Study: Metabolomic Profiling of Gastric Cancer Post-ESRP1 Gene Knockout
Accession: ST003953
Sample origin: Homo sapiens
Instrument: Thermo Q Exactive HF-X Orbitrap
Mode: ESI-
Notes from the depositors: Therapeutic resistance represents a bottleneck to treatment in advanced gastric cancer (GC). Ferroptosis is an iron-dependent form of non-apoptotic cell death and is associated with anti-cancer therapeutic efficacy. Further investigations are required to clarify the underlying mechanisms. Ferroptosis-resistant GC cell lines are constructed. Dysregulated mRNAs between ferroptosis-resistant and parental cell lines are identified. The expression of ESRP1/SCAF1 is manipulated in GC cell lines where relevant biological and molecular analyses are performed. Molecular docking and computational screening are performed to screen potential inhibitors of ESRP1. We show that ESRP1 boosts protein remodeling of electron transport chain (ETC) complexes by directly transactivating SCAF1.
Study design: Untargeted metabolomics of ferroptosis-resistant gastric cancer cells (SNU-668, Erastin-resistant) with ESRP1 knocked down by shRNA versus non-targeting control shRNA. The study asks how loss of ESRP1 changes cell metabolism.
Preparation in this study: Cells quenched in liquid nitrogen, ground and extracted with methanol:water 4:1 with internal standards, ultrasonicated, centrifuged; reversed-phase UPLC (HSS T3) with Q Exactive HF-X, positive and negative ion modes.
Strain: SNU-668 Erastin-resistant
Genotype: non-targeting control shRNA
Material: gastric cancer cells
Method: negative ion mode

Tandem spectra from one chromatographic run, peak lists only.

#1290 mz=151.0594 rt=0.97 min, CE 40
<mz_array>92.9271 108.0193 109.0229 126.0302</mz_array>
<intensity_array>0.02 1.00 0.05 0.04</intensity_array>

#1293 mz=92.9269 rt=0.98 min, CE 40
<mz_array>54.1401 70.7451 85.1693 92.9269</mz_array>
<intensity_array>0.02 0.02 0.02 1.00</intensity_array>

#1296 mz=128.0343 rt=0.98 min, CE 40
<mz_array>52.4477 86.8234 88.0393 89.1204 128.0342</mz_array>
<intensity_array>0.05 0.05 1.00 0.05 0.88</intensity_array>

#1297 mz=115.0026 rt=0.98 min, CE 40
<mz_array>73.0283 99.0075 99.9245</mz_array>
<intensity_array>1.00 0.10 0.23</intensity_array>

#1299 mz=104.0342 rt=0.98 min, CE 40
<mz_array>72.0076 74.0232 75.7718 104.0339</mz_array>
<intensity_array>0.57 1.00 0.20 0.58</intensity_array>

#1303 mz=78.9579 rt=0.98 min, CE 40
<mz_array>78.9177 78.9364 78.9579 78.9797</mz_array>
<intensity_array>0.01 0.01 1.00 0.01</intensity_array>

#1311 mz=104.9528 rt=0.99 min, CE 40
<mz_array>56.2484 60.0196 70.6153 75.7521</mz_array>
<intensity_array>0.92 0.85 1.00 0.92</intensity_array>

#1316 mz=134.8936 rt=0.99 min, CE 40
<mz_array>65.0134 78.9581 92.0243 93.0278 99.9246 133.0153 134.8936</mz_array>
<intensity_array>0.04 0.06 1.00 0.05 0.02 0.03 0.50</intensity_array>

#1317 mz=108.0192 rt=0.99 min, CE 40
<mz_array>69.7169 82.0287 88.8680 100.3380 108.0193</mz_array>
<intensity_array>0.09 0.25 0.11 0.08 1.00</intensity_array>

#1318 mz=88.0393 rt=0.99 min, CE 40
<mz_array>51.3235 51.8088 59.7888 60.3661 63.7617 71.0126 88.0394</mz_array>
<intensity_array>0.09 0.08 0.08 0.09 0.08 0.91 1.00</intensity_array>

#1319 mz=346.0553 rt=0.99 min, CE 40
<mz_array>69.0889 72.9429 78.9579 92.9273 94.9245 96.9690 134.0463 160.9617 189.0889 211.0006 267.1491 272.8358 303.0609 303.1249 346.0577</mz_array>
<intensity_array>0.07 0.06 0.98 0.11 0.11 0.36 0.32 0.07 0.07 1.00 0.06 0.07 0.07 0.12 0.51</intensity_array>

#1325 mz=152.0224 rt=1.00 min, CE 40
<mz_array>60.9851 78.9581 92.9271 93.0445 94.9244 108.0193 109.0231 110.0239 124.0386 127.0325</mz_array>
<intensity_array>0.03 0.08 0.11 0.05 0.27 0.39 1.00 0.07 0.04 0.06</intensity_array>

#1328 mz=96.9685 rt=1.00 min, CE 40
<mz_array>78.9580 96.9691</mz_array>
<intensity_array>1.00 0.16</intensity_array>

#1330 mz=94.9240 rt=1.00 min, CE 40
<mz_array>78.9580 94.9239</mz_array>
<intensity_array>1.00 0.04</intensity_array>

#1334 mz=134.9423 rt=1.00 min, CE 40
<mz_array>65.0132 78.9582 92.0243 93.0271 96.9682 99.9246</mz_array>
<intensity_array>0.05 0.08 1.00 0.05 0.03 0.04</intensity_array>

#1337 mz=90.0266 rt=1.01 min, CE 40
<mz_array>54.9026 90.0265</mz_array>
<intensity_array>0.06 1.00</intensity_array>

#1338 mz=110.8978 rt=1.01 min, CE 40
<mz_array>78.9579 110.8981</mz_array>
<intensity_array>0.56 1.00</intensity_array>

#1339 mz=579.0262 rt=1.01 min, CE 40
<mz_array>78.9578 84.8699 94.9244 96.9683 111.0192 158.9243 168.0874 254.9913 272.9568 323.0278 384.9853 402.9945 579.0275</mz_array>
<intensity_array>1.00 0.05 0.05 0.24 0.35 0.78 0.05 0.21 0.10 0.31 0.08 0.58 0.53</intensity_array>

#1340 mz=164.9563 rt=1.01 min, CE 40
<mz_array>78.9579 89.0233 92.9271 96.9689 120.9538 128.9659 130.0511 136.9311 138.9300 147.0454</mz_array>
<intensity_array>0.41 0.08 0.05 1.00 0.05 0.03 0.05 0.07 0.03 0.05</intensity_array>

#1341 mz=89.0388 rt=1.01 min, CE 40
<mz_array>71.0128 87.0075</mz_array>
<intensity_array>1.00 0.79</intensity_array>

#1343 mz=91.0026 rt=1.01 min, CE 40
<mz_array>80.1385 80.1515</mz_array>
<intensity_array>0.86 1.00</intensity_array>

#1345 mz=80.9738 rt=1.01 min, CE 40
<mz_array>80.9160 80.9621</mz_array>
<intensity_array>0.92 1.00</intensity_array>

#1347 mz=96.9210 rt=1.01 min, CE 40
<mz_array>78.9579</mz_array>
<intensity_array>1.00</intensity_array>

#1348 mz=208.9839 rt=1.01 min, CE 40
<mz_array>78.9579 89.0229 92.9266 94.9239 96.9694 108.0188 127.8672 131.0815 135.0301 151.0252 152.0277</mz_array>
<intensity_array>0.18 0.14 0.15 0.04 0.22 0.10 0.04 0.12 0.03 1.00 0.05</intensity_array>

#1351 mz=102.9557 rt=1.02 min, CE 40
<mz_array>66.3097 69.1433 72.0080 74.0236 94.7755</mz_array>
<intensity_array>0.15 0.18 0.57 1.00 0.13</intensity_array>

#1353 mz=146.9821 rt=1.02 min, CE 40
<mz_array>80.0610 89.0235 120.9550</mz_array>
<intensity_array>0.12 1.00 0.21</intensity_array>

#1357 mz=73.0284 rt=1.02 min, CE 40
<mz_array>73.0284</mz_array>
<intensity_array>1.00</intensity_array>

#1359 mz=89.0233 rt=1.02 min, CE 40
<mz_array>71.0126 87.0075 89.0233</mz_array>
<intensity_array>0.03 0.02 1.00</intensity_array>

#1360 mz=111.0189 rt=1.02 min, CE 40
<mz_array>53.8682 78.9578 111.0187</mz_array>
<intensity_array>0.05 0.07 1.00</intensity_array>

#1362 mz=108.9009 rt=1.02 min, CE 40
<mz_array>61.9169 66.0336 78.9577 82.0287 93.9937 108.9006</mz_array>
<intensity_array>0.15 0.30 0.22 1.00 0.15 0.45</intensity_array>

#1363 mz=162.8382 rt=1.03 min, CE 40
<mz_array>72.0079 78.9581 89.0235 94.1290 96.9688 119.0488 136.9320 147.0436 162.8382</mz_array>
<intensity_array>0.02 0.09 0.11 0.02 0.23 0.07 0.03 0.05 1.00</intensity_array>

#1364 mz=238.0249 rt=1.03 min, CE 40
<mz_array>78.9579 96.9205 110.0237 119.0488 128.0335 159.8632 163.0394 166.0479 180.0656 181.0695 194.0414 217.8459 238.0243</mz_array>
<intensity_array>0.07 0.03 0.91 0.11 0.17 0.03 0.24 0.04 1.00 0.08 0.07 0.03 0.42</intensity_array>

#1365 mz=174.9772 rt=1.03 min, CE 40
<mz_array>73.0286 78.9580 99.0068 116.9276 117.0184 130.8744 131.0804 132.0275 132.0850 148.9846 158.9241</mz_array>
<intensity_array>0.29 0.71 0.05 0.19 1.00 0.04 0.15 0.07 0.11 0.11 0.15</intensity_array>

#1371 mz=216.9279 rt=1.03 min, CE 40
<mz_array>78.9579 88.0397 96.9692 116.9288 127.8694 168.0419 187.0724 198.9188 216.9271</mz_array>
<intensity_array>0.64 0.07 1.00 0.03 0.03 0.10 0.07 0.16 0.03</intensity_array>

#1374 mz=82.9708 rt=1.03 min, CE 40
<mz_array>62.5443 75.6644</mz_array>
<intensity_array>1.00 0.71</intensity_array>

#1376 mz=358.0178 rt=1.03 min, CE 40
<mz_array>65.9575 78.9582 92.9269 111.0082 126.0543 128.9641 154.9283 164.0117 182.0217 183.9994 210.0165 254.0070 265.8987 303.0777 358.0222</mz_array>
<intensity_array>0.12 0.30 0.24 0.40 0.15 0.12 0.18 0.16 1.00 0.23 0.53 0.78 0.13 0.26 0.60</intensity_array>

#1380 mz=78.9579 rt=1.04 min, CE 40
<mz_array>78.9175 78.9579</mz_array>
<intensity_array>0.01 1.00</intensity_array>

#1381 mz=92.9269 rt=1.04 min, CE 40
<mz_array>88.0547 92.9269</mz_array>
<intensity_array>0.02 1.00</intensity_array>

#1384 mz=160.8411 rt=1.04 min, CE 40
<mz_array>57.0330 89.0232 97.8743 99.0428 104.0342 132.9806 160.8411</mz_array>
<intensity_array>0.02 0.03 0.02 0.03 0.05 0.02 1.00</intensity_array>

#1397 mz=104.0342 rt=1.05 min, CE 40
<mz_array>62.0910 72.0078 74.0234 104.0339</mz_array>
<intensity_array>0.22 0.51 1.00 0.61</intensity_array>

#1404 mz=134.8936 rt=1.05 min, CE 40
<mz_array>65.0137 78.9579 92.0243 93.0290 96.9684 99.9244 134.8936</mz_array>
<intensity_array>0.01 0.04 0.36 0.01 0.03 0.04 1.00</intensity_array>

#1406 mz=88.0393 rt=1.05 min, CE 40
<mz_array>61.0869 71.0127 74.9345 88.0394</mz_array>
<intensity_array>0.09 0.60 0.07 1.00</intensity_array>

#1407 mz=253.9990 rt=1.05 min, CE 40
<mz_array>72.0077 119.0489 163.0390 180.0660 181.0713 182.0218 254.0008</mz_array>
<intensity_array>0.07 0.16 0.21 1.00 0.09 0.05 0.15</intensity_array>

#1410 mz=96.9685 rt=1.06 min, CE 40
<mz_array>78.9580 96.9690</mz_array>
<intensity_array>1.00 0.16</intensity_array>

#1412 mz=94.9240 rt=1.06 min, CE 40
<mz_array>78.9579 94.9238</mz_array>
<intensity_array>1.00 0.03</intensity_array>

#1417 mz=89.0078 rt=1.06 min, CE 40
<mz_array>71.0125 87.0075</mz_array>
<intensity_array>1.00 0.81</intensity_array>

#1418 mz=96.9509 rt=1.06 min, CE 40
<mz_array>78.9580</mz_array>
<intensity_array>1.00</intensity_array>

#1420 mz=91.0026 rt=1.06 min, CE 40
<mz_array>89.0422</mz_array>
<intensity_array>1.00</intensity_array>

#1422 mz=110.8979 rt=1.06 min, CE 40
<mz_array>78.9580 110.8979</mz_array>
<intensity_array>0.76 1.00</intensity_array>

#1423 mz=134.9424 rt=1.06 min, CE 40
<mz_array>65.0134 78.9579 92.0243 93.0283 96.9684 99.9245 133.0153 134.9394</mz_array>
<intensity_array>0.04 0.12 1.00 0.04 0.09 0.10 0.03 0.02</intensity_array>

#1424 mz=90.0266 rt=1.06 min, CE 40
<mz_array>60.4169 90.0265</mz_array>
<intensity_array>0.07 1.00</intensity_array>

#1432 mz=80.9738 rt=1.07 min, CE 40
<mz_array>58.6442</mz_array>
<intensity_array>1.00</intensity_array>

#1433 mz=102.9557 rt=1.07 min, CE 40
<mz_array>57.0338 69.9621 72.0079 74.0234</mz_array>
<intensity_array>0.22 0.16 0.42 1.00</intensity_array>

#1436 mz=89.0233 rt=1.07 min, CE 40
<mz_array>71.0127 87.0076 89.0233</mz_array>
<intensity_array>0.03 0.02 1.00</intensity_array>

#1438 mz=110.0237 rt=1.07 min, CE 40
<mz_array>50.0639 66.0339 78.9579 82.0277 110.0235</mz_array>
<intensity_array>0.07 0.10 0.19 0.13 1.00</intensity_array>

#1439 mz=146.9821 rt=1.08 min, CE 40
<mz_array>56.4460 89.0233 120.9550</mz_array>
<intensity_array>0.14 1.00 0.28</intensity_array>

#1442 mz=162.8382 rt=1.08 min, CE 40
<mz_array>78.9579 89.0231 90.1234 95.9246 96.9693 119.0489 120.9551 147.0443 162.8384</mz_array>
<intensity_array>0.04 0.05 0.01 0.01 0.10 0.03 0.01 0.04 1.00</intensity_array>

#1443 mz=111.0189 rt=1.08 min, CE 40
<mz_array>78.9581 99.0747 111.0185</mz_array>
<intensity_array>0.11 0.06 1.00</intensity_array>

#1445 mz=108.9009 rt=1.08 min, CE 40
<mz_array>78.9576 82.0289 108.9009</mz_array>
<intensity_array>0.39 0.73 1.00</intensity_array>

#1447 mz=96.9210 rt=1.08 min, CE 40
<mz_array>78.9580</mz_array>
<intensity_array>1.00</intensity_array>

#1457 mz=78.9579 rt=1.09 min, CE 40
<mz_array>78.9579 78.9781</mz_array>
<intensity_array>1.00 0.01</intensity_array>

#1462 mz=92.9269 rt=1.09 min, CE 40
<mz_array>56.9851 79.7287 92.9269</mz_array>
<intensity_array>0.02 0.02 1.00</intensity_array>

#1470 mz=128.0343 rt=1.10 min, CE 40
<mz_array>80.1426 88.0392 128.0342</mz_array>
<intensity_array>0.03 1.00 0.37</intensity_array>
